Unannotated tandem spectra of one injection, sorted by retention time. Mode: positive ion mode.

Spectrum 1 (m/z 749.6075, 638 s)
    mz=124.9988 | abundance=4
    mz=184.0726 | abundance=100
    mz=185.0743 | abundance=13
    mz=327.2663 | abundance=3
    mz=392.2940 | abundance=3
    mz=466.5541 | abundance=3
    mz=604.5397 | abundance=6
    mz=605.5450 | abundance=11
    mz=726.2977 | abundance=3
    mz=746.6064 | abundance=3

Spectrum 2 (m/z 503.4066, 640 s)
    mz=88.0723 | abundance=28
    mz=91.0541 | abundance=36
    mz=97.0979 | abundance=27
    mz=123.1179 | abundance=34
    mz=125.0710 | abundance=35
    mz=139.1075 | abundance=32
    mz=146.0594 | abundance=34
    mz=155.1801 | abundance=27
    mz=156.1374 | abundance=28
    mz=163.9146 | abundance=33
    mz=171.1337 | abundance=34
    mz=177.0903 | abundance=32
    mz=195.1434 | abundance=27
    mz=222.1633 | abundance=32
    mz=235.1259 | abundance=28
    mz=249.2556 | abundance=29
    mz=256.2671 | abundance=41
    mz=312.3234 | abundance=27
    mz=314.1563 | abundance=32
    mz=326.2784 | abundance=32
    mz=346.2848 | abundance=28
    mz=360.2159 | abundance=31
    mz=363.2859 | abundance=28
    mz=392.3439 | abundance=27
    mz=400.2899 | abundance=27
    mz=457.3399 | abundance=39
    mz=459.4670 | abundance=31
    mz=467.3835 | abundance=34
    mz=474.1894 | abundance=31
    mz=487.4138 | abundance=29
    mz=493.9609 | abundance=44
    mz=500.5139 | abundance=66
    mz=501.3364 | abundance=33
    mz=501.3784 | abundance=100
    mz=501.4240 | abundance=49
    mz=501.5328 | abundance=45

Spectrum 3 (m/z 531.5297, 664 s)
    mz=97.0662 | abundance=25
    mz=116.0683 | abundance=40
    mz=123.0822 | abundance=33
    mz=123.1219 | abundance=34
    mz=135.0793 | abundance=29
    mz=145.1067 | abundance=27
    mz=148.0839 | abundance=36
    mz=152.1413 | abundance=29
    mz=161.0941 | abundance=33
    mz=164.0821 | abundance=27
    mz=169.0410 | abundance=29
    mz=174.7957 | abundance=27
    mz=191.1041 | abundance=24
    mz=192.1691 | abundance=32
    mz=203.1229 | abundance=28
    mz=211.1185 | abundance=30
    mz=217.1923 | abundance=26
    mz=219.1654 | abundance=34
    mz=238.0603 | abundance=24
    mz=253.1488 | abundance=31
    mz=254.0922 | abundance=29
    mz=256.2578 | abundance=26
    mz=260.1707 | abundance=30
    mz=265.2735 | abundance=28
    mz=270.3163 | abundance=35
    mz=319.2528 | abundance=30
    mz=336.6819 | abundance=29
    mz=412.3893 | abundance=24
    mz=443.4252 | abundance=31
    mz=469.3564 | abundance=27
    mz=483.4175 | abundance=54
    mz=485.4292 | abundance=54
    mz=528.5483 | abundance=82
    mz=529.3748 | abundance=25
    mz=529.4545 | abundance=100
    mz=529.5468 | abundance=48

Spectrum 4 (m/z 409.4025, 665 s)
    mz=83.0871 | abundance=94
    mz=85.0629 | abundance=59
    mz=86.0962 | abundance=57
    mz=91.0500 | abundance=55
    mz=106.0629 | abundance=66
    mz=109.0990 | abundance=100
    mz=110.0992 | abundance=56
    mz=115.0854 | abundance=44
    mz=122.0590 | abundance=61
    mz=123.0735 | abundance=51
    mz=124.1210 | abundance=52
    mz=125.1307 | abundance=64
    mz=132.1030 | abundance=45
    mz=132.1190 | abundance=43
    mz=137.0912 | abundance=47
    mz=138.0961 | abundance=49
    mz=151.1452 | abundance=52
    mz=164.0211 | abundance=47
    mz=179.8303 | abundance=40
    mz=183.0326 | abundance=43
    mz=184.0698 | abundance=37
    mz=186.1303 | abundance=38
    mz=193.1985 | abundance=39
    mz=213.0176 | abundance=42
    mz=214.1739 | abundance=44
    mz=214.2612 | abundance=41
    mz=233.1816 | abundance=46
    mz=242.2933 | abundance=52
    mz=243.2938 | abundance=41
    mz=258.0559 | abundance=58
    mz=264.2650 | abundance=42
    mz=286.0802 | abundance=40
    mz=294.1518 | abundance=46
    mz=311.1083 | abundance=44
    mz=372.2623 | abundance=41
    mz=407.1948 | abundance=53

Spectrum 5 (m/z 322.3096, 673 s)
    mz=95.0831 | abundance=14
    mz=97.0511 | abundance=11
    mz=110.0641 | abundance=15
    mz=112.0206 | abundance=11
    mz=121.9385 | abundance=10
    mz=125.0933 | abundance=25
    mz=127.0530 | abundance=11
    mz=133.0762 | abundance=9
    mz=139.0934 | abundance=11
    mz=150.0941 | abundance=12
    mz=166.1030 | abundance=10
    mz=166.1209 | abundance=11
    mz=173.0923 | abundance=9
    mz=174.1163 | abundance=8
    mz=180.0788 | abundance=12
    mz=191.1405 | abundance=11
    mz=195.0741 | abundance=14
    mz=212.0300 | abundance=13
    mz=219.0485 | abundance=10
    mz=221.1157 | abundance=7
    mz=222.1841 | abundance=11
    mz=237.1910 | abundance=9
    mz=239.0959 | abundance=8
    mz=243.1053 | abundance=8
    mz=249.1835 | abundance=13
    mz=250.1258 | abundance=9
    mz=257.2015 | abundance=8
    mz=260.7395 | abundance=9
    mz=261.2244 | abundance=9
    mz=264.1562 | abundance=12
    mz=267.1726 | abundance=9
    mz=279.0872 | abundance=9
    mz=282.3111 | abundance=13
    mz=320.1611 | abundance=9
    mz=320.3072 | abundance=12
    mz=322.3098 | abundance=100

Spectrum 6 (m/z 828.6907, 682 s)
    mz=81.0647 | abundance=15
    mz=86.0909 | abundance=12
    mz=101.0928 | abundance=12
    mz=158.0505 | abundance=13
    mz=165.1177 | abundance=12
    mz=166.0953 | abundance=15
    mz=184.0724 | abundance=100
    mz=212.0874 | abundance=13
    mz=231.0979 | abundance=12
    mz=247.2725 | abundance=13
    mz=252.2780 | abundance=12
    mz=256.2422 | abundance=13
    mz=264.2680 | abundance=20
    mz=265.2698 | abundance=25
    mz=278.2901 | abundance=11
    mz=282.2736 | abundance=14
    mz=289.2021 | abundance=11
    mz=292.2915 | abundance=22
    mz=420.2174 | abundance=15
    mz=465.7208 | abundance=11
    mz=618.6116 | abundance=25
    mz=619.6165 | abundance=12
    mz=628.5316 | abundance=11
    mz=630.6161 | abundance=36
    mz=631.6206 | abundance=28
    mz=632.6321 | abundance=15
    mz=636.0842 | abundance=12
    mz=648.6284 | abundance=30
    mz=649.6304 | abundance=21
    mz=650.6201 | abundance=12
    mz=689.6346 | abundance=15
    mz=767.4708 | abundance=15
    mz=810.6921 | abundance=16
    mz=811.6833 | abundance=24
    mz=812.6731 | abundance=12
    mz=826.6421 | abundance=24

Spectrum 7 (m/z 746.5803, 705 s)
    mz=85.0959 | abundance=11
    mz=95.0821 | abundance=22
    mz=111.1153 | abundance=10
    mz=123.1110 | abundance=18
    mz=141.1638 | abundance=12
    mz=160.0159 | abundance=12
    mz=184.0720 | abundance=100
    mz=185.0734 | abundance=19
    mz=195.0902 | abundance=16
    mz=207.1230 | abundance=12
    mz=213.1163 | abundance=10
    mz=213.1395 | abundance=10
    mz=229.1108 | abundance=11
    mz=230.2797 | abundance=10
    mz=263.2323 | abundance=10
    mz=268.9032 | abundance=11
    mz=308.2948 | abundance=19
    mz=311.3152 | abundance=10
    mz=337.2650 | abundance=11
    mz=361.3478 | abundance=12
    mz=464.2205 | abundance=11
    mz=468.2594 | abundance=11
    mz=510.5511 | abundance=11
    mz=514.5092 | abundance=11
    mz=533.2167 | abundance=13
    mz=559.5367 | abundance=11
    mz=567.5468 | abundance=10
    mz=575.4924 | abundance=13
    mz=603.5352 | abundance=27
    mz=604.5280 | abundance=29
    mz=605.5512 | abundance=74
    mz=606.5535 | abundance=39
    mz=607.5615 | abundance=23
    mz=630.5414 | abundance=12
    mz=689.5106 | abundance=11
    mz=746.5890 | abundance=31

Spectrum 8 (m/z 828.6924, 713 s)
    mz=85.0229 | abundance=10
    mz=109.0239 | abundance=10
    mz=117.0496 | abundance=10
    mz=133.0992 | abundance=11
    mz=184.0733 | abundance=65
    mz=234.8793 | abundance=11
    mz=252.2691 | abundance=34
    mz=264.2692 | abundance=100
    mz=265.2731 | abundance=33
    mz=269.1454 | abundance=9
    mz=278.2545 | abundance=11
    mz=282.2762 | abundance=29
    mz=292.3063 | abundance=13
    mz=349.9532 | abundance=15
    mz=384.3815 | abundance=16
    mz=416.2835 | abundance=10
    mz=482.5197 | abundance=9
    mz=603.6188 | abundance=13
    mz=618.4875 | abundance=11
    mz=618.6253 | abundance=16
    mz=619.6235 | abundance=10
    mz=624.5283 | abundance=14
    mz=630.6198 | abundance=80
    mz=631.6246 | abundance=18
    mz=632.6323 | abundance=14
    mz=648.6306 | abundance=28
    mz=649.0308 | abundance=11
    mz=649.6367 | abundance=19
    mz=650.6193 | abundance=11
    mz=669.6562 | abundance=10
    mz=749.4953 | abundance=9
    mz=766.5814 | abundance=10
    mz=805.1509 | abundance=10
    mz=810.6876 | abundance=57
    mz=811.6759 | abundance=21
    mz=812.6741 | abundance=11

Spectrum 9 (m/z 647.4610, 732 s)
    mz=79.0513 | abundance=8
    mz=111.0672 | abundance=8
    mz=119.0840 | abundance=8
    mz=121.0574 | abundance=8
    mz=129.0660 | abundance=8
    mz=141.1261 | abundance=10
    mz=145.0979 | abundance=8
    mz=175.0905 | abundance=9
    mz=183.1350 | abundance=8
    mz=183.1726 | abundance=9
    mz=204.1416 | abundance=10
    mz=225.2400 | abundance=8
    mz=252.2718 | abundance=13
    mz=257.2010 | abundance=8
    mz=258.0816 | abundance=8
    mz=263.2776 | abundance=8
    mz=264.2691 | abundance=69
    mz=265.2752 | abundance=22
    mz=277.2500 | abundance=9
    mz=282.2834 | abundance=17
    mz=291.1120 | abundance=12
    mz=321.2668 | abundance=11
    mz=325.2732 | abundance=8
    mz=328.3405 | abundance=8
    mz=347.1745 | abundance=8
    mz=348.1844 | abundance=8
    mz=368.2922 | abundance=8
    mz=369.3764 | abundance=9
    mz=381.3456 | abundance=10
    mz=441.2845 | abundance=12
    mz=591.3907 | abundance=8
    mz=600.5297 | abundance=8
    mz=632.6151 | abundance=11
    mz=645.5059 | abundance=14
    mz=645.5412 | abundance=18
    mz=647.4557 | abundance=100

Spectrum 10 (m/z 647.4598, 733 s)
    mz=95.0851 | abundance=11
    mz=99.1142 | abundance=11
    mz=176.0602 | abundance=11
    mz=189.1685 | abundance=15
    mz=192.1340 | abundance=13
    mz=197.1341 | abundance=16
    mz=240.8667 | abundance=12
    mz=253.2890 | abundance=12
    mz=264.2701 | abundance=80
    mz=264.3211 | abundance=16
    mz=265.2826 | abundance=14
    mz=279.2634 | abundance=13
    mz=282.2790 | abundance=22
    mz=283.2731 | abundance=11
    mz=293.1954 | abundance=12
    mz=300.2848 | abundance=16
    mz=339.2852 | abundance=12
    mz=345.1836 | abundance=11
    mz=367.1914 | abundance=12
    mz=441.2901 | abundance=13
    mz=442.2960 | abundance=15
    mz=472.9396 | abundance=15
    mz=518.0337 | abundance=11
    mz=536.4547 | abundance=12
    mz=541.4987 | abundance=12
    mz=543.2903 | abundance=11
    mz=543.5034 | abundance=11
    mz=579.5378 | abundance=16
    mz=599.5130 | abundance=13
    mz=604.4756 | abundance=14
    mz=643.4973 | abundance=12
    mz=644.5353 | abundance=16
    mz=644.6257 | abundance=12
    mz=645.5220 | abundance=17
    mz=645.5449 | abundance=12
    mz=647.4601 | abundance=100

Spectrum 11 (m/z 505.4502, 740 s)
    mz=82.0611 | abundance=54
    mz=86.0946 | abundance=51
    mz=101.0668 | abundance=54
    mz=102.0926 | abundance=57
    mz=111.0399 | abundance=52
    mz=123.0713 | abundance=49
    mz=124.0834 | abundance=55
    mz=166.0975 | abundance=46
    mz=173.0892 | abundance=52
    mz=195.1791 | abundance=71
    mz=206.0745 | abundance=53
    mz=224.0690 | abundance=53
    mz=240.2031 | abundance=49
    mz=242.2779 | abundance=55
    mz=250.2502 | abundance=54
    mz=254.2827 | abundance=46
    mz=256.2628 | abundance=100
    mz=256.3018 | abundance=60
    mz=268.2930 | abundance=47
    mz=270.2826 | abundance=58
    mz=284.2996 | abundance=49
    mz=284.3268 | abundance=54
    mz=287.2313 | abundance=46
    mz=293.2456 | abundance=60
    mz=352.1718 | abundance=46
    mz=363.2927 | abundance=45
    mz=366.2653 | abundance=45
    mz=366.3110 | abundance=51
    mz=376.1615 | abundance=51
    mz=421.9510 | abundance=46
    mz=447.3010 | abundance=67
    mz=456.3141 | abundance=49
    mz=461.4048 | abundance=46
    mz=465.3098 | abundance=50
    mz=492.5402 | abundance=51
    mz=503.3992 | abundance=79

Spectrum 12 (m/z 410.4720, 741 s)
    mz=86.0967 | abundance=10
    mz=98.0917 | abundance=11
    mz=101.0651 | abundance=8
    mz=107.0836 | abundance=12
    mz=124.0837 | abundance=9
    mz=124.1059 | abundance=8
    mz=126.9679 | abundance=10
    mz=130.1549 | abundance=9
    mz=132.0976 | abundance=10
    mz=148.0312 | abundance=10
    mz=158.1909 | abundance=9
    mz=162.1001 | abundance=9
    mz=173.1394 | abundance=7
    mz=186.1308 | abundance=7
    mz=187.1465 | abundance=7
    mz=200.2048 | abundance=10
    mz=201.2130 | abundance=11
    mz=204.0881 | abundance=8
    mz=207.1179 | abundance=8
    mz=210.0981 | abundance=10
    mz=221.1098 | abundance=9
    mz=223.1006 | abundance=9
    mz=229.1596 | abundance=8
    mz=271.3216 | abundance=11
    mz=292.2329 | abundance=10
    mz=293.2431 | abundance=9
    mz=311.2916 | abundance=7
    mz=318.0015 | abundance=10
    mz=325.2668 | abundance=7
    mz=343.3247 | abundance=10
    mz=362.2752 | abundance=9
    mz=391.3586 | abundance=10
    mz=395.3252 | abundance=10
    mz=405.1689 | abundance=8
    mz=408.3560 | abundance=9
    mz=410.4728 | abundance=100

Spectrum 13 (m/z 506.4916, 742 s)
    mz=81.0686 | abundance=19
    mz=85.0963 | abundance=17
    mz=111.0927 | abundance=18
    mz=124.0866 | abundance=27
    mz=128.1422 | abundance=18
    mz=140.0894 | abundance=16
    mz=188.0724 | abundance=16
    mz=210.1847 | abundance=17
    mz=240.2693 | abundance=18
    mz=242.2850 | abundance=17
    mz=249.2560 | abundance=17
    mz=250.2524 | abundance=51
    mz=254.2820 | abundance=100
    mz=256.2590 | abundance=30
    mz=256.2975 | abundance=27
    mz=258.2788 | abundance=37
    mz=270.0660 | abundance=17
    mz=282.3137 | abundance=64
    mz=286.3081 | abundance=28
    mz=298.2720 | abundance=19
    mz=298.3166 | abundance=17
    mz=310.3602 | abundance=22
    mz=350.3141 | abundance=18
    mz=399.2452 | abundance=20
    mz=419.3099 | abundance=23
    mz=420.3144 | abundance=18
    mz=429.2932 | abundance=23
    mz=447.3025 | abundance=25
    mz=448.3046 | abundance=19
    mz=459.3356 | abundance=17
    mz=459.3767 | abundance=17
    mz=464.5264 | abundance=17
    mz=481.4987 | abundance=18
    mz=488.4283 | abundance=21
    mz=492.5511 | abundance=72
    mz=504.4474 | abundance=25

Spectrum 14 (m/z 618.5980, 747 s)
    mz=97.0978 | abundance=18
    mz=124.0857 | abundance=19
    mz=125.0886 | abundance=19
    mz=129.0548 | abundance=21
    mz=149.1019 | abundance=20
    mz=211.1391 | abundance=21
    mz=226.1898 | abundance=18
    mz=249.1172 | abundance=21
    mz=252.2691 | abundance=18
    mz=253.2538 | abundance=16
    mz=261.2111 | abundance=19
    mz=264.2682 | abundance=64
    mz=264.3238 | abundance=16
    mz=265.2708 | abundance=30
    mz=271.2360 | abundance=22
    mz=279.3393 | abundance=20
    mz=312.2997 | abundance=16
    mz=317.0481 | abundance=21
    mz=333.0666 | abundance=22
    mz=334.0652 | abundance=18
    mz=335.0705 | abundance=17
    mz=335.1124 | abundance=24
    mz=339.2992 | abundance=17
    mz=345.2051 | abundance=16
    mz=363.1339 | abundance=19
    mz=382.2701 | abundance=18
    mz=389.1017 | abundance=17
    mz=479.3973 | abundance=18
    mz=505.1874 | abundance=23
    mz=521.2263 | abundance=24
    mz=523.2238 | abundance=20
    mz=531.3920 | abundance=17
    mz=540.0415 | abundance=22
    mz=615.3657 | abundance=17
    mz=616.5748 | abundance=26
    mz=618.5951 | abundance=100

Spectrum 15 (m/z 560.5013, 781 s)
    mz=83.0565 | abundance=8
    mz=97.0763 | abundance=10
    mz=105.0648 | abundance=7
    mz=106.0676 | abundance=7
    mz=109.0673 | abundance=8
    mz=121.0839 | abundance=6
    mz=125.0221 | abundance=8
    mz=125.0777 | abundance=10
    mz=131.0703 | abundance=8
    mz=166.1311 | abundance=8
    mz=249.0861 | abundance=8
    mz=260.1138 | abundance=10
    mz=284.2950 | abundance=7
    mz=299.1407 | abundance=7
    mz=310.9583 | abundance=7
    mz=322.1978 | abundance=7
    mz=347.3361 | abundance=7
    mz=369.3540 | abundance=8
    mz=387.2928 | abundance=6
    mz=460.1361 | abundance=9
    mz=483.4147 | abundance=6
    mz=492.6540 | abundance=11
    mz=496.0128 | abundance=9
    mz=498.2289 | abundance=8
    mz=504.5314 | abundance=8
    mz=514.2533 | abundance=6
    mz=514.3120 | abundance=6
    mz=526.8932 | abundance=7
    mz=541.3502 | abundance=7
    mz=556.1435 | abundance=6
    mz=557.3241 | abundance=8
    mz=557.5535 | abundance=6
    mz=558.4763 | abundance=7
    mz=558.5314 | abundance=6
    mz=558.5676 | abundance=6
    mz=560.5018 | abundance=100

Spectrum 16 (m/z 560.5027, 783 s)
    mz=97.0763 | abundance=2
    mz=101.0670 | abundance=2
    mz=102.1229 | abundance=3
    mz=103.8842 | abundance=2
    mz=134.0892 | abundance=3
    mz=140.1103 | abundance=2
    mz=155.1057 | abundance=2
    mz=173.0738 | abundance=2
    mz=207.1434 | abundance=2
    mz=213.0441 | abundance=2
    mz=221.1125 | abundance=2
    mz=235.2049 | abundance=2
    mz=254.0928 | abundance=3
    mz=270.2320 | abundance=2
    mz=279.2630 | abundance=2
    mz=282.1705 | abundance=2
    mz=293.2426 | abundance=2
    mz=294.2784 | abundance=2
    mz=342.3158 | abundance=2
    mz=342.8051 | abundance=2
    mz=360.2571 | abundance=2
    mz=361.3294 | abundance=2
    mz=384.3095 | abundance=2
    mz=405.1923 | abundance=2
    mz=424.4583 | abundance=2
    mz=515.2226 | abundance=2
    mz=527.4771 | abundance=2
    mz=542.5298 | abundance=2
    mz=546.4957 | abundance=2
    mz=557.5112 | abundance=2
    mz=557.5695 | abundance=2
    mz=558.3839 | abundance=2
    mz=558.5477 | abundance=3
    mz=558.6432 | abundance=2
    mz=559.0016 | abundance=2
    mz=560.5027 | abundance=100

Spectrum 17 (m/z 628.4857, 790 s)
    mz=97.0746 | abundance=11
    mz=109.1024 | abundance=11
    mz=118.0860 | abundance=11
    mz=121.1055 | abundance=14
    mz=124.0878 | abundance=15
    mz=165.0998 | abundance=9
    mz=197.2312 | abundance=10
    mz=207.9937 | abundance=10
    mz=211.0118 | abundance=9
    mz=231.1251 | abundance=14
    mz=240.9863 | abundance=10
    mz=254.0988 | abundance=9
    mz=261.1049 | abundance=12
    mz=264.2656 | abundance=13
    mz=270.2381 | abundance=12
    mz=311.2944 | abundance=11
    mz=332.1420 | abundance=11
    mz=371.2390 | abundance=11
    mz=372.2240 | abundance=11
    mz=435.9107 | abundance=13
    mz=454.3629 | abundance=12
    mz=465.3862 | abundance=9
    mz=485.2904 | abundance=9
    mz=529.4961 | abundance=10
    mz=542.8486 | abundance=10
    mz=560.5028 | abundance=100
    mz=561.5096 | abundance=37
    mz=561.6970 | abundance=9
    mz=562.5109 | abundance=14
    mz=571.3715 | abundance=12
    mz=575.9144 | abundance=11
    mz=580.3163 | abundance=10
    mz=591.2952 | abundance=12
    mz=626.2786 | abundance=9
    mz=626.5596 | abundance=9
    mz=626.6658 | abundance=10

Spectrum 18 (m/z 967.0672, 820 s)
    mz=167.9522 | abundance=9
    mz=174.8983 | abundance=13
    mz=201.9829 | abundance=9
    mz=234.0109 | abundance=13
    mz=244.9149 | abundance=9
    mz=246.9567 | abundance=12
    mz=248.8941 | abundance=12
    mz=274.9508 | abundance=11
    mz=299.0092 | abundance=11
    mz=326.8881 | abundance=9
    mz=344.9645 | abundance=11
    mz=390.8951 | abundance=19
    mz=556.2217 | abundance=14
    mz=656.1323 | abundance=12
    mz=665.7244 | abundance=21
    mz=725.5571 | abundance=11
    mz=751.3929 | abundance=14
    mz=767.7457 | abundance=11
    mz=783.9907 | abundance=11
    mz=792.0090 | abundance=10
    mz=824.6620 | abundance=9
    mz=827.6444 | abundance=9
    mz=837.5959 | abundance=15
    mz=840.6824 | abundance=13
    mz=842.6143 | abundance=10
    mz=847.5723 | abundance=10
    mz=860.0776 | abundance=9
    mz=863.0533 | abundance=17
    mz=863.4271 | abundance=15
    mz=871.3304 | abundance=12
    mz=922.0088 | abundance=100
    mz=922.6372 | abundance=9
    mz=923.0195 | abundance=24
    mz=924.0200 | abundance=9
    mz=926.2091 | abundance=17
    mz=927.4860 | abundance=10

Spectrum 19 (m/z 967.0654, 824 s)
    mz=136.0782 | abundance=5
    mz=174.8984 | abundance=5
    mz=198.8200 | abundance=4
    mz=207.0972 | abundance=4
    mz=230.8985 | abundance=7
    mz=266.9055 | abundance=4
    mz=287.9458 | abundance=4
    mz=307.3087 | abundance=4
    mz=316.1069 | abundance=6
    mz=351.9255 | abundance=5
    mz=378.9965 | abundance=5
    mz=393.1425 | abundance=5
    mz=430.8414 | abundance=4
    mz=434.9026 | abundance=6
    mz=458.8567 | abundance=6
    mz=550.7736 | abundance=4
    mz=648.7905 | abundance=4
    mz=713.6183 | abundance=4
    mz=769.1179 | abundance=8
    mz=778.0079 | abundance=10
    mz=780.3883 | abundance=8
    mz=797.6581 | abundance=4
    mz=798.2253 | abundance=4
    mz=815.7414 | abundance=6
    mz=815.9061 | abundance=5
    mz=835.4344 | abundance=5
    mz=838.9889 | abundance=5
    mz=843.4224 | abundance=6
    mz=850.4279 | abundance=7
    mz=876.2722 | abundance=7
    mz=902.1929 | abundance=8
    mz=921.9069 | abundance=4
    mz=922.0064 | abundance=100
    mz=922.2208 | abundance=5
    mz=923.0089 | abundance=29
    mz=923.9937 | abundance=8

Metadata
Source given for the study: Pseudomonas aeruginosa group
Instrument: maXis
Study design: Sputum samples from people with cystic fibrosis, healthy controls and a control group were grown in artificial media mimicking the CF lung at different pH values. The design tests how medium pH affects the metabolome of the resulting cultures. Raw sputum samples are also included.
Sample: health: cystic fibrosis; setting: pH 5; material: sputum culture in artificial CF medium
Data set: WinCF pH Experiments
